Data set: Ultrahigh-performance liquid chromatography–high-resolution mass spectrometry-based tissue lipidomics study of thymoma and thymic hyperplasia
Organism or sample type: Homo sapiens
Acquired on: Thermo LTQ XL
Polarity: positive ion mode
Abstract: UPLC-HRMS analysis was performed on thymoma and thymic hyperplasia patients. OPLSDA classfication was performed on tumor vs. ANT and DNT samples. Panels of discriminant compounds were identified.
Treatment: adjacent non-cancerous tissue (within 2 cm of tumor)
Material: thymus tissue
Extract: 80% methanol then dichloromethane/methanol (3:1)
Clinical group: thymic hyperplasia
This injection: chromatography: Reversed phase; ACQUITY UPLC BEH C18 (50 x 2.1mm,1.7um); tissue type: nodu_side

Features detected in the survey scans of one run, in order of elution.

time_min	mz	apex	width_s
7.30	564.389	9.0e3	7
7.32	758.547	5.1e4	5
7.32	784.620	3.2e4	8
7.32	822.599	2.2e4	11
7.32	767.685	1.8e4	12
7.32	815.551	1.5e4	15
7.32	785.563	1.5e4	13
7.32	384.357	1.4e4	23
7.32	358.368	1.3e4	30
7.32	793.612	1.3e4	5
7.32	433.367	8.8e3	7
7.32	104.107	7.2e3	17
7.32	427.389	6.3e3	17
7.33	406.329	4.9e4	19
7.33	758.634	2.6e4	4
7.33	436.342	1.0e4	16
7.33	114.091	6.9e3	10
7.35	457.435	9.0e3	21
7.35	601.498	6.6e3	11
7.36	615.177	7.8e3	8
7.38	184.170	1.4e4	51
7.38	823.602	1.3e4	17
7.38	745.561	7.5e3	22
7.40	429.376	8.0e3	6
7.40	575.470	7.0e3	6
7.41	429.417	8.1e3	6
7.41	614.186	8.1e3	26
7.41	443.395	6.8e3	19
7.43	705.577	1.6e4	37
7.43	702.588	1.2e4	12
7.43	218.139	1.0e4	16
7.43	743.456	9.0e3	12
7.43	826.525	8.0e3	13
7.43	390.764	7.7e3	9
7.43	780.634	6.6e3	22
7.43	280.264	6.2e3	13
7.44	171.149	5.4e4	39
7.44	742.636	4.0e4	11
7.44	742.658	2.9e4	15
7.44	966.060	1.4e4	10
7.44	111.091	1.3e4	24
7.44	742.814	9.5e3	10
7.44	742.281	8.4e3	5
7.44	800.557	6.5e3	17
7.44	205.075	6.3e3	51
7.46	742.510	3.4e4	5
7.46	742.525	3.3e4	8
7.46	742.792	1.0e4	14
7.46	742.344	1.0e4	8
7.46	151.035	9.0e3	77
7.46	742.397	8.7e3	7
7.46	746.601	7.6e3	6
7.47	764.555	6.2e4	14
7.47	742.676	2.9e4	7
7.47	742.487	2.4e4	15
7.47	742.701	2.2e4	11
7.47	768.553	2.0e4	15
7.47	744.551	1.5e4	7
7.47	858.542	1.1e4	16
7.47	742.327	1.1e4	6
7.47	742.274	8.0e3	6
7.47	742.986	6.4e3	9
7.49	797.612	1.9e4	13
7.49	200.163	1.9e4	37
7.49	784.620	1.8e4	12
7.49	743.641	1.8e4	13
7.49	1126.919	9.4e3	12
7.49	742.368	8.0e3	8
7.49	185.772	7.9e3	8
7.49	815.562	7.7e3	18
7.50	185.646	2.7e4	16
7.50	185.897	1.2e4	15
7.50	826.557	1.0e4	16
7.50	827.561	9.7e3	9
7.50	743.475	9.6e3	6
7.50	742.363	8.5e3	12
7.50	826.490	7.6e3	19
7.50	267.983	6.6e3	58
7.52	743.513	2.1e4	15
7.52	788.570	1.8e4	18
7.52	780.529	1.5e4	15
7.52	742.335	1.2e4	7
7.52	886.630	1.0e4	12
7.52	742.890	9.7e3	7
7.52	788.477	8.6e3	11
7.52	768.523	7.8e3	4
7.52	338.335	7.2e3	14
7.52	742.852	7.0e3	11
7.52	833.601	6.7e3	16
7.53	742.621	5.4e4	11
7.53	198.298	2.8e4	16
7.53	742.461	2.2e4	9
7.53	742.692	1.9e4	15
7.53	742.433	1.6e4	15
7.53	742.802	1.4e4	9
7.53	429.365	1.3e4	17
7.53	1125.913	9.5e3	14
7.53	768.686	9.0e3	21
7.53	198.216	6.6e3	24
7.55	765.559	2.7e4	12
7.55	810.525	2.0e4	9
7.55	742.726	1.5e4	11
7.55	742.749	1.1e4	12
7.55	758.523	1.1e4	6
7.55	744.932	9.9e3	11
7.55	225.149	8.7e3	7
7.55	743.423	8.3e3	9
7.55	712.528	6.6e3	11
7.55	604.507	6.4e3	11
7.56	742.532	4.8e4	11
7.56	875.533	1.4e4	15
7.56	769.558	1.1e4	21
7.56	862.581	8.4e3	8
7.56	618.279	7.8e3	10
7.56	336.326	7.8e3	33
7.56	339.333	7.3e3	26
7.56	241.518	6.9e3	10
7.56	536.504	6.5e3	17
7.56	743.160	6.5e3	8
7.58	768.626	3.1e4	15
7.58	788.580	2.3e4	12
7.58	788.505	1.3e4	14
7.58	603.480	7.0e3	9
7.59	742.507	2.5e4	6
7.59	760.595	1.2e4	13
7.59	742.455	9.6e3	12
7.59	747.599	9.3e3	15
7.59	719.597	9.0e3	6
7.59	822.623	6.5e3	26
7.61	522.524	3.0e4	11
7.61	200.160	1.5e4	14
7.61	887.567	9.4e3	24
7.61	120.044	8.7e3	23
7.61	192.150	7.4e3	25
7.62	771.599	4.9e4	15
7.62	338.329	1.1e4	26
7.62	356.352	9.1e3	70
7.62	572.488	8.6e3	12
7.62	812.502	7.4e3	8
7.64	904.616	1.9e4	12
7.64	603.494	1.2e4	5
7.64	768.525	1.2e4	11
7.64	724.636	6.4e3	5
7.65	746.509	1.8e4	15
7.65	339.345	1.6e4	6
7.65	768.659	1.5e4	10
7.65	792.565	1.2e4	16
7.67	769.564	1.5e4	26
7.67	759.603	1.2e4	12
7.67	428.337	9.0e3	23
7.68	768.617	3.0e4	15
7.68	758.538	2.4e4	8
7.68	758.611	1.8e4	10
7.68	788.515	1.6e4	19
7.68	384.356	1.5e4	32
7.68	784.564	1.5e4	20
7.68	782.587	1.4e4	5
7.68	784.554	1.3e4	7
7.68	181.135	1.2e4	11
7.68	603.507	1.1e4	16
7.68	758.511	1.1e4	10
7.68	840.494	1.0e4	7
7.68	758.639	1.0e4	15
7.68	788.587	9.5e3	12
7.68	860.616	8.9e3	15
7.68	356.316	7.6e3	58
7.68	730.595	6.6e3	5
7.70	674.512	4.9e4	12
7.70	813.609	1.6e4	11
7.70	330.337	9.1e3	29
7.70	315.445	6.5e3	20
7.71	798.600	5.1e4	15
7.73	100.512	3.1e4	30
7.73	724.573	1.5e4	15
7.73	759.552	1.1e4	8
7.73	800.636	1.0e4	15
7.73	793.555	8.7e3	27
7.73	714.588	7.1e3	12
7.74	781.592	2.5e4	11
7.74	200.165	1.6e4	6
7.74	808.479	7.9e3	9
7.74	750.591	7.2e3	17
7.76	820.620	4.4e4	25
7.76	228.196	1.9e4	61
7.76	906.649	1.7e4	11
7.76	746.632	1.7e4	7
7.76	770.623	1.7e4	5
7.76	750.514	1.3e4	14
7.76	814.639	9.8e3	15
7.76	104.107	7.1e3	31
7.76	888.566	6.9e3	7
7.78	607.373	7.5e3	13
7.79	768.562	2.8e4	26
7.79	768.566	2.6e4	13
7.79	755.540	1.2e4	10
7.79	122.125	1.1e4	10
7.79	745.560	1.0e4	15
7.79	457.436	8.1e3	23
7.79	784.622	7.2e3	5
7.79	785.562	7.0e3	7
7.81	780.589	3.7e4	14
7.81	744.619	3.1e4	16
7.81	1046.792	2.9e4	12
7.81	821.623	2.2e4	26
7.81	791.670	1.5e4	13
7.81	384.339	1.2e4	6
7.81	703.593	9.0e3	12
7.81	1053.713	8.8e3	10
7.81	744.521	8.3e3	12
7.81	189.097	6.4e3	21
7.82	906.601	5.7e4	20
7.82	744.565	3.4e4	8
7.82	750.524	1.9e4	16
7.82	802.557	1.2e4	12
7.82	429.373	8.0e3	17
7.82	701.411	7.5e3	10
7.82	744.482	6.8e3	12
7.84	768.544	1.3e4	5
7.84	736.544	1.2e4	10
7.84	551.304	1.0e4	11
7.84	1000.786	7.5e3	15
7.84	730.540	6.9e3	11
7.85	754.537	2.6e4	11
7.85	904.617	1.9e4	16
7.85	778.563	1.2e4	8
7.85	785.610	1.2e4	15
7.85	680.501	1.0e4	9
7.85	186.150	9.2e3	16
7.85	907.594	7.5e3	5
7.85	706.517	7.2e3	36
7.87	582.509	3.9e4	11
7.87	386.354	2.3e4	41
7.87	909.546	6.9e3	20
7.87	685.435	6.5e3	14
7.88	719.608	1.7e4	15
7.88	658.540	1.3e4	12
7.88	1052.708	1.0e4	12
7.88	966.033	9.8e3	11
7.88	122.096	9.8e3	7
7.88	763.616	6.4e3	8
7.90	744.555	2.4e4	6
7.90	114.091	6.3e3	31
7.90	318.301	6.3e3	9
7.91	742.609	4.9e4	6
7.91	744.623	3.9e4	8
7.91	384.360	1.6e4	20
7.91	744.635	1.5e4	13
7.91	744.531	1.3e4	7
7.91	724.559	1.3e4	10
7.91	742.629	1.3e4	14
7.91	771.588	1.2e4	8
7.91	744.660	1.2e4	8
7.91	742.648	1.1e4	12
7.91	758.534	1.0e4	10
7.91	768.686	9.9e3	26
7.91	114.066	9.9e3	15
7.91	443.395	9.2e3	18
7.91	743.520	8.4e3	10
7.91	771.575	8.1e3	8
7.91	104.070	7.6e3	12
7.91	784.614	6.9e3	6
7.93	198.296	2.3e4	12
7.93	384.336	1.5e4	25
7.93	407.332	9.3e3	20
7.93	744.509	8.8e3	11
7.93	684.556	6.9e3	10
7.94	125.986	2.0e4	17
7.94	770.641	1.9e4	13
7.94	382.331	1.9e4	33
7.94	743.626	8.1e3	6
7.94	427.389	7.4e3	28
7.94	116.107	6.6e3	10
7.96	743.548	4.1e4	14
7.96	116.143	2.2e4	17
7.96	770.570	1.4e4	14
7.96	719.584	9.6e3	6
7.97	171.149	4.9e4	32
7.97	174.160	4.4e4	26
7.97	770.633	2.9e4	14
7.97	422.303	2.1e4	27
7.97	922.861	1.8e4	8
7.97	746.531	1.1e4	12
7.97	636.555	7.4e3	7
7.99	918.605	8.5e3	7
8.00	608.525	5.8e4	10
8.00	839.561	3.1e4	15
8.00	747.600	2.3e4	5
8.00	770.577	1.3e4	6
8.00	115.123	1.2e4	23
8.00	943.840	8.2e3	8
8.00	120.044	7.1e3	18
8.02	1076.030	4.2e4	6
8.02	560.501	4.0e4	7
8.02	704.559	3.2e4	9
8.02	1098.014	2.7e4	6
8.02	921.858	2.6e4	8
8.04	338.331	1.7e4	12
8.04	753.562	1.6e4	12
8.04	577.479	8.5e3	6
8.05	838.558	6.6e4	17
8.05	538.533	1.6e4	9
8.05	200.166	1.6e4	5
8.05	576.475	1.1e4	8
8.05	862.631	1.0e4	15
8.05	796.546	9.5e3	8
8.05	836.599	9.4e3	7
8.05	218.139	6.8e3	14
8.07	722.511	1.9e4	14
8.07	724.563	8.5e3	5
8.07	230.175	6.9e3	28
8.08	700.562	3.4e4	14
8.08	839.575	1.4e4	6
8.08	816.494	1.0e4	8
8.08	315.434	6.5e3	9
8.10	752.561	4.1e4	10
8.10	700.493	3.4e4	10
8.10	700.571	2.7e4	7
8.10	700.483	2.5e4	5
8.10	734.446	1.9e4	12
8.10	700.466	1.5e4	10
8.10	1117.906	1.5e4	12
8.10	816.578	8.1e3	12
8.10	734.922	7.6e3	5
8.11	734.523	7.2e4	11
8.11	734.475	2.2e4	5
8.11	734.688	2.1e4	13
8.11	762.539	1.7e4	21
8.11	700.442	1.1e4	7
8.11	700.617	1.0e4	7
8.11	734.325	9.5e3	7
8.11	700.637	8.7e3	8
8.11	732.573	8.6e3	7
8.11	750.596	6.3e3	10
8.11	735.008	6.3e3	5
8.13	735.536	4.7e4	7
8.13	772.523	2.5e4	12
8.13	175.134	1.2e4	14
8.13	734.810	1.0e4	13
8.13	768.567	9.9e3	15
8.13	683.518	8.4e3	14
8.13	771.585	8.1e3	13
8.13	734.885	7.4e3	4
8.13	740.387	7.0e3	7
8.13	736.888	6.5e3	11
8.14	198.301	3.6e4	4
8.14	200.158	2.5e4	5
8.14	735.479	1.7e4	7
8.14	760.538	1.5e4	5
8.14	730.577	1.5e4	13
8.14	734.285	1.1e4	9
8.14	734.338	9.7e3	12
8.14	733.566	9.3e3	9
8.14	242.175	8.3e3	26
8.14	183.770	8.1e3	8
8.14	735.405	8.0e3	5
8.14	734.877	7.7e3	7
8.14	734.895	7.6e3	5
8.16	735.599	6.0e4	14
8.16	780.588	5.6e4	13
8.16	756.550	5.3e4	11
8.16	183.645	3.5e4	13
8.16	743.596	2.5e4	8
8.16	798.643	1.3e4	12
8.16	850.537	1.2e4	12
8.16	735.701	1.2e4	5
8.16	682.515	1.2e4	27
8.16	734.861	1.1e4	10
8.16	818.519	9.1e3	11
8.16	734.961	7.9e3	8
8.16	784.479	7.6e3	10
8.16	283.548	7.4e3	16
8.16	728.825	7.0e3	5
8.17	183.896	1.6e4	13
8.17	735.494	1.4e4	12
8.17	735.454	1.3e4	9
8.17	802.576	7.2e3	9
8.19	731.570	2.2e4	10
8.19	731.643	1.9e4	14
8.19	799.603	1.8e4	13
8.19	734.417	1.7e4	4
8.19	731.540	1.5e4	8
8.19	734.821	1.1e4	8
8.19	735.416	1.1e4	9
8.19	753.586	1.0e4	11
8.19	1118.912	9.5e3	10
8.19	182.904	7.5e3	9
8.20	734.715	1.3e4	5
8.20	735.441	1.2e4	6
8.20	745.573	8.9e3	7
8.22	198.298	4.2e4	13
8.22	734.500	3.7e4	13
8.22	731.635	2.6e4	12
8.22	905.611	1.6e4	6
8.22	759.075	7.6e3	7
8.23	760.508	4.7e4	14
8.23	768.606	3.4e4	12
8.23	758.589	2.4e4	7
8.23	186.855	1.0e4	10
8.23	198.216	7.9e3	4
8.25	760.660	6.3e4	16
